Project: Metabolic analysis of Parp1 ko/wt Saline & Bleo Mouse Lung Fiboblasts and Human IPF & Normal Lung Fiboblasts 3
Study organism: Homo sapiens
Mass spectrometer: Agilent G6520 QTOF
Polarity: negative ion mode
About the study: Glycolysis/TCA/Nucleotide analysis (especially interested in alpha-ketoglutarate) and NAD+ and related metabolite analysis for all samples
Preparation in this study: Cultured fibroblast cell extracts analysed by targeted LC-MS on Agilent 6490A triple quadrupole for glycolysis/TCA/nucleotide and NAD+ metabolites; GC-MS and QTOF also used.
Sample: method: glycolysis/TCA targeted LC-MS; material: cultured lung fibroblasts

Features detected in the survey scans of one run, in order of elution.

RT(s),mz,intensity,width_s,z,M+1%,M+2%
1182,255.820,5.8e2,24,-,-,-
1182,1007.988,5.8e2,19,-,-,-
1182,263.047,5.7e2,16,-,-,-
1184,274.051,1.0e3,32,-,-,-
1184,136.862,6.3e2,23,-,-,-
1185,241.216,9.3e2,24,-,-,-
1185,121.031,7.6e2,21,-,-,-
1185,156.945,6.6e2,18,-,-,-
1185,248.886,6.5e2,8,-,-,-
1185,152.935,6.3e2,10,-,-,-
1185,257.817,6.1e2,20,-,-,-
1186,982.288,9.5e2,10,-,-,-
1186,209.933,7.7e2,40,-,-,-
1186,115.075,6.8e2,25,-,-,-
1186,336.899,6.2e2,25,-,-,-
1187,325.019,7.9e2,16,-,-,-
1187,108.902,7.2e2,22,-,-,-
1188,229.009,9.9e2,28,-,-,-
1188,330.910,8.0e2,16,-,-,-
1188,171.102,7.9e2,23,-,-,-
1188,171.138,7.2e2,16,-,-,-
1189,270.933,8.3e2,22,-,-,-
1189,312.902,6.1e2,14,-,-,-
1190,78.958,7.7e2,14,-,-,-
1190,176.984,7.4e2,9,-,-,-
1190,292.892,6.3e2,6,-,-,-
1190,299.004,6.1e2,31,-,-,-
1191,132.938,1.5e3,24,-,-,-
1192,306.849,6.9e2,15,-,-,-
1193,227.199,8.6e2,80,-,-,-
1193,250.977,7.1e2,12,-,-,-
1195,489.282,6.1e2,30,-,-,-
1196,284.267,9.2e2,73,-,-,-
1197,346.053,1.3e3,8,-,-,-
1197,248.043,1.0e3,16,-,-,-
1197,285.101,9.0e2,21,-,-,-
1199,521.934,1.1e3,19,-,-,-
1199,478.992,1.1e3,18,-,-,-
1199,281.248,8.2e2,22,-,-,-
1199,121.027,6.2e2,7,-,-,-
1200,440.038,1.4e3,13,-,-,-
1200,503.992,9.6e2,19,-,-,-
1200,514.878,7.4e2,10,-,-,-
1201,539.905,1.3e3,17,-,-,-
1201,485.968,7.5e2,11,-,-,-
1201,523.934,6.3e2,18,-,-,-
1202,346.056,1.3e3,13,-,-,-
1202,241.217,9.7e2,35,-,-,-
1202,292.891,7.3e2,41,-,-,-
1202,115.073,7.1e2,8,-,-,-
1202,235.179,7.0e2,38,-,-,-
1203,581.957,7.9e2,18,-,-,-
1203,853.046,7.7e2,14,-,-,-
1203,424.978,7.0e2,16,-,-,-
1203,1080.010,6.9e2,34,-,-,-
1204,499.952,1.7e3,16,-,-,-
1204,345.086,8.6e2,18,-,-,-
1204,424.972,7.9e2,15,-,-,-
1204,114.925,7.7e2,23,-,-,-
1204,158.925,6.0e2,15,-,-,-
1204,323.027,6.0e2,14,-,-,-
1205,441.125,1.2e3,10,-,-,-
1205,194.905,1.1e3,32,-,-,-
1205,192.021,7.1e2,8,-,-,-
1207,173.957,1.5e3,119,-,-,-
1207,501.946,1.2e3,18,-,-,-
1208,248.883,8.7e2,25,-,-,-
1208,227.201,7.8e2,37,-,-,-
1208,133.002,5.9e2,6,-,-,-
1209,1005.971,8.9e2,157,-,-,-
1209,1008.004,6.9e2,20,-,-,-
1209,116.070,6.2e2,6,-,-,-
1210,325.017,1.0e3,17,-,-,-
1210,487.279,9.1e2,11,-,-,-
1210,940.002,7.9e2,34,-,-,-
1210,129.091,6.8e2,40,-,-,-
1210,305.025,6.7e2,4,-,-,-
1211,258.918,1.4e3,6,-,-,-
1211,581.958,6.2e2,8,-,-,-
1212,130.086,6.5e2,67,-,-,-
1213,261.057,1.6e3,129,-,-,-
1214,470.255,8.1e2,84,-,-,-
1214,112.895,6.5e2,34,-,-,-
1215,174.956,1.4e3,4,-,-,-
1215,132.868,1.1e3,16,-,-,-
1215,229.009,9.7e2,18,-,-,-
1215,168.912,9.4e2,72,-,-,-
1215,194.905,7.8e2,10,-,-,-
1216,176.982,7.7e2,91,-,-,-
1217,116.969,1.1e3,76,-,-,-
1217,856.979,7.9e2,79,-,-,-
1217,176.986,7.7e2,15,-,-,-
1218,171.136,8.8e2,17,-,-,-
1218,248.885,8.3e2,55,-,-,-
1220,285.099,1.3e3,61,-,-,-
1220,489.286,6.3e2,18,-,-,-
1221,299.002,7.0e2,20,-,-,-
1222,194.902,7.2e2,6,-,-,-
1222,306.853,6.2e2,19,-,-,-
1222,513.295,6.0e2,22,-,-,-
1223,406.956,9.4e2,6,-,-,-
1223,257.817,6.8e2,9,-,-,-
1223,263.047,6.7e2,32,-,-,-
1223,785.977,5.8e2,17,-,-,-
1224,233.925,1.0e3,17,-,-,-
1224,294.994,6.7e2,8,-,-,-
1224,110.897,6.0e2,11,-,-,-
1225,406.952,9.8e2,17,-,-,-
1225,270.879,7.8e2,16,-,-,-
1226,270.932,9.4e2,19,-,-,-
1227,223.019,6.8e2,26,-,-,-
1228,959.982,1.5e3,35,-,-,-
1228,984.009,1.2e3,35,-,-,-
1228,241.013,6.8e2,9,-,-,-
1228,170.908,6.3e2,36,-,-,-
1228,230.912,6.3e2,23,-,-,-
1229,281.248,6.4e2,7,-,-,-
1230,259.021,1.2e3,25,-,-,-
1230,312.904,8.2e2,14,-,-,-
1230,115.078,7.6e2,9,-,-,-
1230,284.846,6.2e2,31,-,-,-
1230,235.177,6.1e2,24,-,-,-
1231,256.238,1.2e3,10,-,-,-
1231,339.155,9.3e2,10,-,-,-
1231,284.265,9.0e2,10,-,-,-
1231,882.021,6.3e2,43,-,-,-
1232,136.890,6.7e2,41,-,-,-
1233,434.902,9.3e2,18,-,-,-
1233,716.934,6.7e2,8,-,-,-
1234,94.982,8.1e2,11,-,-,-
1235,306.076,1.3e3,51,-,-,-
1235,256.234,1.3e3,46,-,-,-
1235,983.992,1.0e3,7,-,-,-
1235,398.955,7.4e2,8,-,-,-
1235,1080.005,7.2e2,43,-,-,-
1235,152.936,5.8e2,10,-,-,-
1236,248.041,1.1e3,27,-,-,-
1236,452.872,8.1e2,22,-,-,-
1236,96.969,6.5e2,29,-,-,-
1236,581.956,6.5e2,50,-,-,-
1236,716.940,6.4e2,14,-,-,-
1236,241.010,6.3e2,18,-,-,-
1237,121.032,9.2e2,30,-,-,-
1237,192.902,8.2e2,53,-,-,-
1237,1007.996,6.2e2,35,-,-,-
1238,194.905,9.1e2,24,-,-,-
1238,336.897,7.9e2,37,-,-,-
1239,115.076,9.9e2,23,-,-,-
1239,433.293,5.9e2,5,-,-,-
1240,330.911,1.1e3,14,-,-,-
1240,263.050,6.2e2,7,-,-,-
1242,171.136,9.6e2,14,-,-,-
1242,284.269,7.7e2,14,-,-,-
1243,345.083,5.7e2,20,-,-,-
1244,896.010,1.5e3,11,-,-,-
1244,984.004,1.2e3,29,-,-,-
1244,274.048,8.3e2,10,-,-,-
1244,887.990,7.1e2,9,-,-,-
1244,299.002,7.1e2,6,-,-,-
1245,250.974,6.5e2,16,-,-,-
1246,755.982,1.0e3,161,-,-,-
1246,958.234,7.0e2,11,-,-,-
1246,94.923,5.8e2,10,-,-,-
1247,193.052,9.5e2,19,-,-,-
1247,463.985,8.6e2,6,-,-,-
1247,152.938,7.5e2,29,-,-,-
1247,481.968,5.8e2,13,-,-,-
1248,270.879,6.5e2,21,-,-,-
1249,336.899,9.4e2,8,-,-,-
1250,515.945,7.4e2,14,-,-,-
1250,281.250,6.2e2,21,-,-,-
1251,332.913,7.0e2,21,-,-,-
1251,274.053,6.5e2,17,-,-,-
1252,463.992,9.0e2,11,-,-,-
1253,306.072,1.2e3,8,-,-,-
1253,553.901,6.8e2,17,-,-,-
1254,263.054,6.9e2,11,-,-,-
1255,364.890,6.1e2,13,-,-,-
1255,250.978,6.0e2,42,-,-,-
1256,487.285,1.1e3,82,1,38,-
1256,168.913,1.1e3,24,-,-,-
1256,233.924,1.0e3,35,-,-,-
1256,227.200,8.1e2,33,-,-,-
1256,287.909,6.1e2,75,-,-,-
1257,470.254,7.0e2,20,-,-,-
1257,306.853,6.5e2,45,-,-,-
1258,270.933,1.0e3,42,-,-,-
1259,274.049,8.5e2,29,-,-,-
1259,156.942,8.2e2,18,-,-,-
1260,336.896,8.6e2,11,-,-,-
1260,171.137,7.5e2,16,-,-,-
1260,382.552,7.5e2,6,-,-,-
1261,305.021,7.9e2,18,-,-,-
1261,193.053,7.7e2,13,-,-,-
1261,314.905,6.2e2,12,-,-,-
1261,1008.008,6.1e2,10,-,-,-
1261,709.941,6.0e2,16,-,-,-
1262,285.100,9.7e2,17,-,-,-
1262,156.946,6.9e2,13,-,-,-
1265,376.938,9.6e2,12,-,-,-
1265,766.098,6.9e2,23,-,-,-
1266,192.900,9.6e2,26,-,-,-
1266,325.018,9.3e2,39,-,-,-
1266,489.277,6.1e2,20,-,-,-
1268,241.218,9.8e2,35,-,-,-
1268,382.547,9.8e2,19,-,-,-
1269,155.946,1.1e3,60,-,-,-
1269,121.031,8.0e2,42,-,-,-
1269,194.903,7.3e2,10,-,-,-
1269,1080.009,6.3e2,26,-,-,-
1271,744.080,1.5e3,20,-,-,-
1271,233.925,8.9e2,15,-,-,-
1271,513.294,6.7e2,11,-,-,-
1272,782.031,7.9e2,17,-,-,-
1272,292.892,7.6e2,47,-,-,-
1273,174.956,1.6e3,9,-,-,-
1273,984.013,1.3e3,6,-,-,-
1274,227.201,7.4e2,10,-,-,-
1274,229.011,7.1e2,13,-,-,-
1275,192.958,1.0e3,16,-,-,-
1275,248.042,8.8e2,20,-,-,-
1275,115.078,7.0e2,12,-,-,-
1276,246.889,1.4e3,124,-,-,-
1276,235.179,7.9e2,18,-,-,-
1276,108.901,7.3e2,34,-,-,-
1276,130.086,6.2e2,32,-,-,-
1277,257.923,8.7e2,18,-,-,-
1278,463.980,7.7e2,14,-,-,-
1279,248.883,8.1e2,21,-,-,-
1279,115.075,7.2e2,53,-,-,-
1279,259.919,6.8e2,16,-,-,-
1279,257.816,5.8e2,27,-,-,-
1280,192.902,8.6e2,12,-,-,-
1280,143.107,7.3e2,29,-,-,-
1280,345.086,6.1e2,18,-,-,-
1281,442.011,7.3e2,7,-,-,-
1281,316.060,6.0e2,8,-,-,-
1282,263.050,6.6e2,41,-,-,-
1282,882.019,6.0e2,26,-,-,-
1283,284.266,7.9e2,80,-,-,-
1284,984.002,1.2e3,7,-,-,-
1284,281.247,6.3e2,39,-,-,-
1285,234.921,1.1e3,78,-,-,-
1286,306.077,1.3e3,34,-,-,-
1286,171.103,7.9e2,45,-,-,-
1287,241.216,9.6e2,27,-,-,-
1287,1005.970,7.9e2,97,-,-,-
1288,312.905,1.4e3,61,-,-,-
1288,285.098,1.2e3,66,-,-,-
1288,270.881,6.5e2,11,-,-,-
1289,984.011,9.6e2,7,-,-,-
1289,229.009,7.8e2,9,-,-,-
1289,325.017,7.5e2,24,-,-,-
1290,856.978,7.2e2,41,-,-,-
1291,519.931,1.3e3,17,-,-,-
1291,402.008,9.8e2,20,-,-,-
1291,1034.989,7.1e2,102,-,-,-
1291,364.887,6.6e2,62,-,-,-
1291,709.941,6.3e2,21,-,-,-
1291,978.979,6.2e2,82,-,-,-
1292,248.886,7.6e2,11,-,-,-
1292,195.033,7.4e2,7,-,-,-
1293,292.889,6.9e2,5,-,-,-
1294,470.255,6.8e2,9,-,-,-
1294,257.820,6.6e2,10,-,-,-
1294,250.979,6.0e2,18,-,-,-
1295,156.942,8.2e2,16,-,-,-
1296,230.913,6.8e2,21,-,-,-
1297,112.895,6.9e2,51,-,-,-
1297,306.854,6.6e2,24,-,-,-
1298,256.236,1.2e3,74,-,-,-
1298,984.001,1.1e3,22,-,-,-
1298,248.040,8.8e2,11,-,-,-
1299,234.923,1.1e3,29,-,-,-
1299,208.070,6.8e2,39,-,-,-
1299,259.921,6.4e2,30,-,-,-
1300,248.881,6.4e2,10,-,-,-
1301,194.904,8.9e2,24,-,-,-
1302,255.820,7.3e2,58,-,-,-
1303,116.969,1.0e3,33,-,-,-
1303,270.934,8.0e2,12,-,-,-
1304,176.983,7.3e2,32,-,-,-
1305,276.930,6.3e2,15,-,-,-
1306,227.200,7.0e2,89,-,-,-
1306,171.103,6.2e2,16,-,-,-
1307,332.913,7.5e2,45,-,-,-
1307,235.176,6.6e2,14,-,-,-
1308,176.044,1.1e3,135,-,-,-
1308,332.916,7.3e2,16,-,-,-
1308,152.939,6.2e2,22,-,-,-
1309,1080.008,7.5e2,65,-,-,-
1310,504.941,1.0e3,17,-,-,-
1310,558.872,9.5e2,17,-,-,-
1310,186.973,6.0e2,54,-,-,-
1311,292.893,8.4e2,24,-,-,-
1312,248.044,8.7e2,31,-,-,-
1312,143.107,7.5e2,38,-,-,-
1313,983.989,1.0e3,5,-,-,-
1315,233.922,1.2e3,62,-,-,-
1315,116.966,8.6e2,9,-,-,-
1316,248.971,1.6e3,36,-,-,-
1316,134.893,1.1e3,57,-,-,-
1317,261.055,1.1e3,11,-,-,-
1317,270.878,6.6e2,7,-,-,-
1319,294.993,6.5e2,14,-,-,-
1319,121.030,5.9e2,9,-,-,-
1319,229.010,5.8e2,36,-,-,-
1320,959.995,1.4e3,4,-,-,-
1320,158.924,1.0e3,16,-,-,-
1320,270.881,7.3e2,22,-,-,-
1320,306.855,6.4e2,28,-,-,-
1321,194.906,1.6e3,21,-,-,-
1321,565.932,1.5e3,15,-,-,-
1322,516.019,1.5e3,15,-,-,-
1322,639.853,7.4e2,13,-,-,-
1322,310.901,7.2e2,39,-,-,-
1322,547.942,6.4e2,17,-,-,-
1322,112.896,5.8e2,25,-,-,-
1323,193.054,1.0e3,54,-,-,-
1324,603.918,6.9e2,13,-,-,-
1324,129.091,6.2e2,77,-,-,-
1324,121.034,5.9e2,11,-,-,-
1324,346.055,5.9e2,14,-,-,-
1325,388.946,7.2e2,9,-,-,-
1325,1007.999,6.0e2,102,-,-,-
1328,256.237,1.2e3,15,-,-,-
1328,338.991,1.2e3,33,-,-,-
1328,655.828,7.7e2,18,-,-,-
1329,306.075,1.4e3,17,-,-,-
1330,249.039,1.5e3,9,-,-,-
1330,233.923,1.3e3,18,-,-,-
1331,270.934,1.3e3,25,-,-,-
1331,284.269,7.1e2,11,-,-,-
1331,193.051,7.0e2,7,-,-,-
1331,325.015,6.0e2,11,-,-,-
1333,292.888,8.7e2,8,-,-,-
1333,257.925,8.5e2,16,-,-,-
1334,156.946,8.7e2,23,-,-,-
1334,388.945,6.4e2,7,-,-,-
1335,959.980,1.4e3,41,-,-,-
1337,261.056,1.5e3,31,-,-,-
1337,208.068,6.9e2,9,-,-,-
1337,978.976,5.9e2,10,-,-,-
1337,263.048,5.8e2,18,-,-,-
1338,233.926,1.1e3,7,-,-,-
1338,177.040,5.7e2,14,-,-,-
1340,312.906,1.7e3,45,-,-,-
1340,470.254,6.2e2,16,-,-,-
1342,256.233,8.6e2,11,-,-,-
1342,332.917,7.8e2,7,-,-,-
1342,152.934,6.1e2,10,-,-,-
1343,984.008,1.1e3,42,-,-,-
1344,208.070,7.2e2,14,-,-,-
1344,299.003,7.0e2,16,-,-,-
1345,314.906,9.2e2,18,-,-,-
1345,276.933,6.7e2,9,-,-,-
1346,121.029,7.9e2,10,-,-,-
1346,241.216,7.8e2,40,-,-,-
1346,171.137,7.5e2,16,-,-,-
1347,134.894,1.0e3,68,-,-,-
1347,114.924,7.0e2,21,-,-,-
1347,257.816,6.1e2,13,-,-,-
1348,325.016,7.4e2,24,-,-,-
1348,143.105,7.3e2,11,-,-,-
1349,233.923,1.0e3,8,-,-,-
1349,332.913,9.5e2,31,-,-,-
1349,329.922,6.7e2,35,-,-,-
1349,248.041,6.6e2,46,-,-,-
1350,194.904,1.1e3,12,-,-,-
1350,241.213,7.1e2,7,-,-,-
1350,581.955,5.7e2,9,-,-,-
1351,248.884,7.2e2,16,-,-,-
1352,116.968,8.7e2,29,-,-,-
1352,1005.972,7.9e2,26,-,-,-
1352,978.968,6.6e2,9,-,-,-
1353,229.013,8.7e2,19,-,-,-
1353,259.918,8.1e2,23,-,-,-
1353,168.914,6.2e2,13,-,-,-
1354,292.889,9.7e2,43,-,-,-
1354,214.912,5.7e2,12,-,-,-
1355,209.934,1.1e3,98,-,-,-
1355,208.073,7.5e2,21,-,-,-
1355,281.249,6.0e2,13,-,-,-
1356,310.898,7.3e2,39,-,-,-
1356,276.929,6.2e2,16,-,-,-
1357,257.924,1.3e3,94,-,-,-
1358,1035.000,7.8e2,7,-,-,-
1359,248.972,1.1e3,58,-,-,-
1359,156.944,1.1e3,43,-,-,-
1359,270.934,1.1e3,26,-,-,-
1359,335.901,7.5e2,37,-,-,-
1359,143.105,6.7e2,9,-,-,-
1360,314.906,1.0e3,38,-,-,-
1361,152.939,6.5e2,84,-,-,-
1362,176.985,7.3e2,13,-,-,-
1362,364.887,7.1e2,44,-,-,-
1363,246.888,1.2e3,87,-,-,-
1363,306.854,6.4e2,11,-,-,-
1363,313.908,6.3e2,32,-,-,-
1363,168.911,5.9e2,10,-,-,-
